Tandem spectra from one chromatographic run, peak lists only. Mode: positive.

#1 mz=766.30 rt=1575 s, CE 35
m/z (Th)	relative abundance
734.19	100
609.20	45
577.29	34
716.20	17
730.14	15
608.39	14
551.31	14
748.19	12
706.23	10
576.18	8
690.35	7
698.24	6
595.17	5
674.29	5
550.29	4
401.23	3
594.37	3
533.16	2
680.27	2

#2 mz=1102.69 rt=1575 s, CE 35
m/z (Th)	relative abundance
665.25	100
666.26	73
1084.60	35
647.33	31
485.37	27
1044.51	22
648.25	21
486.33	19
1083.71	15
892.38	15
607.35	12
1043.37	10
339.16	9
504.25	7
893.42	6
891.36	6
608.33	6
745.60	6
598.46	6
971.57	5
514.39	5
391.24	4
1074.52	4
487.26	4
633.42	4
632.31	4
857.37	3
875.53	3

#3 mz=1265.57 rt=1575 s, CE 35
m/z (Th)	relative abundance
537.54	100
708.91	44

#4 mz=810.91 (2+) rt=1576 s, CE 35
m/z (Th)	relative abundance
736.65	100
680.06	54
1164.56	18
788.16	17
1165.59	11
722.66	10
737.44	10
665.88	8
1065.51	7
666.57	7
793.27	6
1221.58	5
681.01	5
727.68	4
801.57	4
994.52	4
1222.72	4
308.22	3
1066.48	3
723.64	3
789.15	2
671.12	2
1166.68	2

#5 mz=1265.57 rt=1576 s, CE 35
m/z (Th)	relative abundance
1043.66	100

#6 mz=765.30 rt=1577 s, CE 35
m/z (Th)	relative abundance
733.23	100
608.19	67
576.15	36
550.33	19
715.17	18
729.10	17
747.16	12
705.24	10
697.31	8
689.17	8
594.06	7
673.28	6
401.26	3
445.19	2
721.09	2

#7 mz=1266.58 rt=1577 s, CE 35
m/z (Th)	relative abundance
810.62	100

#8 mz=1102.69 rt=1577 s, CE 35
m/z (Th)	relative abundance
665.31	100
666.39	82
1084.56	50
647.37	28
485.32	28
648.39	23
486.30	18
892.31	15
1083.59	14
1043.90	14
1044.59	14
893.43	8
339.13	8
607.25	8
608.41	7
971.47	7
487.36	6
989.48	5
835.33	5
891.37	5
1074.61	5
834.29	4
632.54	4
514.32	4
504.36	4
536.25	4
875.00	4
873.91	3

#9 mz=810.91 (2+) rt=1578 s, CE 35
m/z (Th)	relative abundance
736.33	100
680.12	83
737.03	72
666.11	30
1164.56	29
722.61	26
788.07	25
793.19	15
1165.58	13
1065.48	12
1221.58	10
681.01	10
1222.56	9
727.70	9
789.06	6
1066.53	6
308.19	5
1166.58	4
994.57	4
667.06	4
801.34	4
802.15	4
728.48	4
456.22	4
671.58	4
794.11	3
555.46	3
1358.74	3

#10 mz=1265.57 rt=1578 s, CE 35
m/z (Th)	relative abundance
1168.63	100
1181.70	52

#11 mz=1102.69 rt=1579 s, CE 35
m/z (Th)	relative abundance
665.30	100
666.30	63
1084.61	35
647.31	30
485.29	21
486.30	19
648.44	17
1083.51	17
1044.42	14
892.28	14
339.14	9
1043.60	8
608.40	7
893.40	7
607.33	7
504.40	6
891.24	5
989.36	5
988.45	4
971.51	4
970.49	4
599.38	4
391.27	3
536.50	3
1074.54	3
537.41	3
514.19	3
745.41	3

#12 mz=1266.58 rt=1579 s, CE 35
m/z (Th)	relative abundance
856.05	100
814.51	44
943.00	23

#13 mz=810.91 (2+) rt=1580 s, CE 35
m/z (Th)	relative abundance
736.61	100
680.07	49
788.07	19
1164.58	14
665.98	12
722.72	9
1165.59	9
793.17	9
737.46	9
1065.47	6
727.76	6
681.03	5
1221.49	5
789.07	4
1222.51	4
994.44	4
1066.60	4
801.59	4
793.88	3
723.43	3
794.57	3
308.10	2
626.39	2
666.85	2
1166.65	2
995.49	2

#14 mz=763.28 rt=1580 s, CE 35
m/z (Th)	relative abundance
745.09	100
713.42	15
731.17	6
606.08	6
712.79	4
738.17	3
608.18	2

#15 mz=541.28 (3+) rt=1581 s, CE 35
m/z (Th)	relative abundance
736.85	100
509.89	10
491.58	10
525.86	9
497.94	3
680.28	3

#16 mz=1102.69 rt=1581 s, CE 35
m/z (Th)	relative abundance
665.27	100
666.33	69
1084.67	35
647.30	31
485.32	29
648.27	23
1083.52	20
486.31	16
1044.41	16
1043.43	14
892.39	13
607.31	12
893.47	9
891.46	7
504.28	7
971.42	6
339.34	5
970.45	5
608.40	5
874.76	5
989.39	4
372.34	4
988.38	4
632.37	4
536.27	4
834.35	4
598.20	3
745.44	3

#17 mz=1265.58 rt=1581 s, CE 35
m/z (Th)	relative abundance
815.20	100
1111.81	33

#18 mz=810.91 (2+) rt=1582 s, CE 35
m/z (Th)	relative abundance
736.61	100
680.05	46
1164.60	20
788.11	16
737.41	12
722.60	12
1165.60	10
1065.55	9
665.77	7
793.17	7
666.42	5
1221.60	5
1066.55	4
681.02	4
994.48	4
727.65	4
1222.66	3
801.78	3
789.07	3
794.00	3
723.41	2

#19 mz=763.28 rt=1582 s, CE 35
m/z (Th)	relative abundance
745.23	100
713.29	18
731.18	5
727.08	2

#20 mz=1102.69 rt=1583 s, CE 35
m/z (Th)	relative abundance
666.45	100
665.33	88
1084.59	52
1044.56	36
648.42	22
486.34	22
647.45	22
485.38	15
893.53	11
971.33	11
892.37	11
608.39	9
607.35	8
989.43	8
1074.56	7
746.45	6
504.46	6
339.12	6
835.41	6
536.30	5
1083.99	5
487.29	4
505.43	3
619.52	2
598.57	2
988.41	2
873.57	2
358.32	2

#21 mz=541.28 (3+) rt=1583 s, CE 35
m/z (Th)	relative abundance
736.91	100
491.58	13
680.35	9
510.05	6
525.73	4
497.78	3

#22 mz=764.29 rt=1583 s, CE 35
m/z (Th)	relative abundance
746.16	100
714.26	19
732.16	6
581.74	4
727.91	4
720.78	3
699.84	3
608.31	3
704.37	2

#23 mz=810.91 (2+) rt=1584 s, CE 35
m/z (Th)	relative abundance
736.40	100
680.11	73
737.01	69
1164.56	22
666.03	20
788.15	20
1165.60	14
723.06	11
1065.48	9
722.38	8
1221.57	8
1222.63	7
727.77	7
1066.46	7
994.48	5
793.12	4
793.76	4
801.69	4
456.32	4
681.08	3
538.21	3
995.58	3
667.00	3
671.20	3
439.18	3
728.43	2
308.21	2
1136.68	2

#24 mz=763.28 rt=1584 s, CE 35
m/z (Th)	relative abundance
745.21	100
713.33	10
608.32	5
606.20	3
727.24	3
664.93	2

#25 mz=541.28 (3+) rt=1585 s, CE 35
m/z (Th)	relative abundance
736.72	100
491.55	17
737.45	10
509.80	8
525.99	6
498.03	6
680.10	5

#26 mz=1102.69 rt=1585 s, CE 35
m/z (Th)	relative abundance
665.32	100
666.33	78
647.30	34
648.34	31
1084.70	30
485.34	24
1044.51	18
486.39	17
1083.74	17
607.27	11
892.39	9
971.59	8
487.29	8
339.34	8
1043.37	8
608.26	6
633.29	6
989.56	6
891.47	6
357.33	5
391.19	5
504.27	4
970.49	4
745.44	4
598.25	4
746.40	4
835.47	3
893.56	3

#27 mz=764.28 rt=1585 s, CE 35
m/z (Th)	relative abundance
746.22	100
714.28	12
732.22	7
746.92	4
754.18	3
609.24	3
643.27	3
743.76	2
611.28	2
627.25	2
753.03	2

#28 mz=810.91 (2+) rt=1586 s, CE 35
m/z (Th)	relative abundance
736.60	100
680.10	49
1164.48	16
666.13	14
722.67	14
788.56	11
1165.53	11
787.89	10
737.49	9
793.68	9
1065.49	8
1221.55	7
801.78	6
994.39	4
727.57	4
1066.62	4
680.98	4
1222.57	3
308.16	3
792.77	2
1166.52	2

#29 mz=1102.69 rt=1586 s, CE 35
m/z (Th)	relative abundance
666.22	100
665.22	82
1084.63	47
648.45	28
486.27	27
1044.52	26
647.31	23
485.28	20
608.38	11
892.41	10
893.40	8
1083.85	8
989.37	8
971.44	7
487.14	7
339.23	7
607.36	6
536.38	5
746.31	5
537.47	5
834.54	5
633.42	4
391.24	3
392.41	3
779.21	3
1043.54	3
357.21	3
620.33	3

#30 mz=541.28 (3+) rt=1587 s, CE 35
m/z (Th)	relative abundance
736.88	100
491.54	12
509.91	11
526.09	7
498.15	5
680.27	4

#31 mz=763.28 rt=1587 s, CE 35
m/z (Th)	relative abundance
745.20	100
713.05	28
649.51	8
606.26	6
659.23	3
462.22	3
727.09	3
268.39	2
567.31	2
575.56	2
695.44	2
731.40	2

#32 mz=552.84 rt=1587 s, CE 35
m/z (Th)	relative abundance
533.44	100
541.80	100
460.87	73
446.43	56
425.88	54
539.62	36
538.71	35
513.96	33
481.22	32
520.59	31
331.93	31
481.86	30
498.22	26
528.46	25
379.32	24
472.51	24
494.67	24
510.42	24
519.82	24
511.08	23
488.65	22
451.58	22
457.29	22
462.44	21
473.79	21
529.41	20
532.39	18
490.93	18

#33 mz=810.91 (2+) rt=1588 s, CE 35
m/z (Th)	relative abundance
736.35	100
737.12	84
680.48	40
679.81	38
788.17	29
722.66	26
1164.54	23
666.06	22
793.23	17
1165.56	13
1065.54	11
1221.59	11
1222.60	11
801.57	6
994.41	6
728.14	6
1066.55	6
538.37	5
456.27	4
802.28	4
727.39	4
1136.39	4
723.39	4
308.13	4
1137.51	4
794.03	3
780.09	3
789.08	3

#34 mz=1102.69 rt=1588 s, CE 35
m/z (Th)	relative abundance
665.36	100
666.43	74
1084.64	32
647.31	29
485.37	22
1044.50	21
648.33	19
1083.60	12
892.49	11
486.30	11
608.39	8
1043.44	8
607.26	7
339.19	6
893.34	6
989.43	6
632.29	5
891.51	5
504.24	4
598.43	4
746.22	4
835.26	3
1074.66	3
514.50	3
391.08	3
970.62	3
633.40	3
487.26	3

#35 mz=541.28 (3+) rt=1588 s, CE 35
m/z (Th)	relative abundance
736.84	100
491.49	15
509.84	7
680.21	5
526.07	5
583.04	2

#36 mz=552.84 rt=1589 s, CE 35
m/z (Th)	relative abundance
541.86	100
457.06	80
404.27	73
451.33	71
504.26	65
529.64	63
425.70	63
519.60	58
508.19	57
532.88	56
445.55	54
533.69	49
439.15	48
473.74	46
481.34	44
498.31	42
538.52	40
489.95	38
325.34	37
239.99	35
520.28	35
518.43	33
324.21	33
412.71	32
426.31	29
546.80	28
544.54	27
285.24	27

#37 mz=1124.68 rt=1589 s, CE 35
m/z (Th)	relative abundance
1066.68	100
1065.69	89
1106.67	27
1105.70	21
995.67	6
994.63	6
1038.68	4
1095.65	3
1096.77	3
1037.62	3
864.56	2
863.51	2

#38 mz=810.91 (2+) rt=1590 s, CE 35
m/z (Th)	relative abundance
736.63	100
680.06	52
1164.51	18
666.11	11
787.88	11
722.62	10
1065.46	9
1165.52	9
737.46	8
1221.57	8
788.52	7
793.17	7
680.86	6
794.05	5
801.79	5
1222.53	5
727.75	4
994.50	3
1066.48	3
1166.56	3
308.29	2
780.42	2
626.51	2

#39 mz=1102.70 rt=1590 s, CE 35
m/z (Th)	relative abundance
665.30	100
666.40	99
1084.63	45
648.26	31
647.33	30
485.37	24
1044.48	20
486.39	20
893.36	11
607.36	10
608.37	10
892.38	9
1083.77	8
971.49	8
891.58	7
339.17	6
1043.35	6
746.43	6
487.35	5
834.39	5
504.46	4
989.61	4
874.46	4
599.36	4
875.53	4
835.45	3
970.70	3
391.26	3

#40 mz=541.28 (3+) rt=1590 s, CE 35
m/z (Th)	relative abundance
736.81	100
491.67	12
509.96	9
737.44	8
680.25	7
525.78	6
498.42	3
583.09	2

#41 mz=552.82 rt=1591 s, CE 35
m/z (Th)	relative abundance
508.15	100
541.72	44
533.48	41
439.38	31
460.51	26
495.87	22
520.17	18
481.65	17
451.44	17
445.75	15
325.32	14
509.19	14
461.94	13
527.06	12
466.35	12
425.59	12
468.09	11
519.45	11
324.11	11
408.07	10
457.23	10
487.38	10
379.27	10
534.33	10
210.13	9
543.36	9
491.07	9
240.06	8

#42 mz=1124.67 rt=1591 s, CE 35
m/z (Th)	relative abundance
1066.66	100
1065.70	66
1106.70	24
1105.80	18
995.63	7
994.62	5
1038.62	3
1096.75	3
1037.66	3
864.59	2
863.50	2
1095.67	2

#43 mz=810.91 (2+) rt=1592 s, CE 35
m/z (Th)	relative abundance
736.60	100
680.09	48
788.14	21
1164.62	16
666.16	13
722.69	13
737.48	10
1065.48	9
680.95	8
1221.58	8
1165.60	7
793.49	6
994.48	5
801.79	5
1066.50	4
792.83	4
727.69	4
1222.66	4
728.56	3
456.25	2
789.02	2

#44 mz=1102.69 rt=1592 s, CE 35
m/z (Th)	relative abundance
666.40	100
665.31	87
1084.67	54
648.42	33
647.32	32
486.32	22
1044.52	21
485.35	17
892.20	12
608.32	11
893.27	11
339.18	9
1043.85	9
971.63	9
487.26	9
746.37	7
607.29	7
1083.71	6
514.44	6
536.16	5
599.31	5
874.65	4
875.48	4
505.34	4
391.28	4
989.40	4
357.33	4
633.50	3

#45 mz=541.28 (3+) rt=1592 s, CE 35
m/z (Th)	relative abundance
736.81	100
491.56	14
509.92	8
525.87	7
737.48	6
680.40	6
498.20	4

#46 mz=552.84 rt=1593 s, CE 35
m/z (Th)	relative abundance
508.19	100
509.15	21
538.72	20
498.29	17
533.93	16
457.09	15
481.23	13
425.81	12
492.65	11
473.90	10
451.36	9
466.33	9
521.92	9
420.79	8
438.84	8
390.64	8
541.51	8
426.68	7
325.35	7
527.56	7
211.22	7
345.47	7
489.83	7
544.20	6
324.27	6
281.30	6
210.26	6
461.11	6

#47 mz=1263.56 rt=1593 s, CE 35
m/z (Th)	relative abundance
870.90	100
1217.38	20

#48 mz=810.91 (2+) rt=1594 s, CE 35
m/z (Th)	relative abundance
736.64	100
680.09	50
788.16	17
1164.51	15
666.11	14
722.55	10
793.64	9
1165.48	8
1065.43	7
1221.53	6
1066.54	5
727.72	4
801.78	4
681.00	4
1222.61	4
994.42	4
792.90	4
1166.61	3
308.26	3
439.20	3
538.32	2

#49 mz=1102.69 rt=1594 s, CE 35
m/z (Th)	relative abundance
665.32	100
666.37	79
1084.67	43
647.33	34
485.37	29
1083.65	23
648.44	18
486.36	17
1044.35	17
892.46	13
1043.39	11
891.44	9
339.30	9
504.38	9
607.42	9
971.60	9
745.33	6
746.40	5
893.36	5
514.32	5
834.21	5
988.59	5
608.44	4
989.56	4
598.41	4
487.33	3
633.39	3
874.57	3

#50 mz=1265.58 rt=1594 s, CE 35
m/z (Th)	relative abundance
1149.60	100

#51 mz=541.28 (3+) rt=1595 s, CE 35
m/z (Th)	relative abundance
736.76	100
737.46	16
491.59	15
510.10	12
680.20	6
526.14	4
525.53	3
497.89	2
582.98	2
482.23	2

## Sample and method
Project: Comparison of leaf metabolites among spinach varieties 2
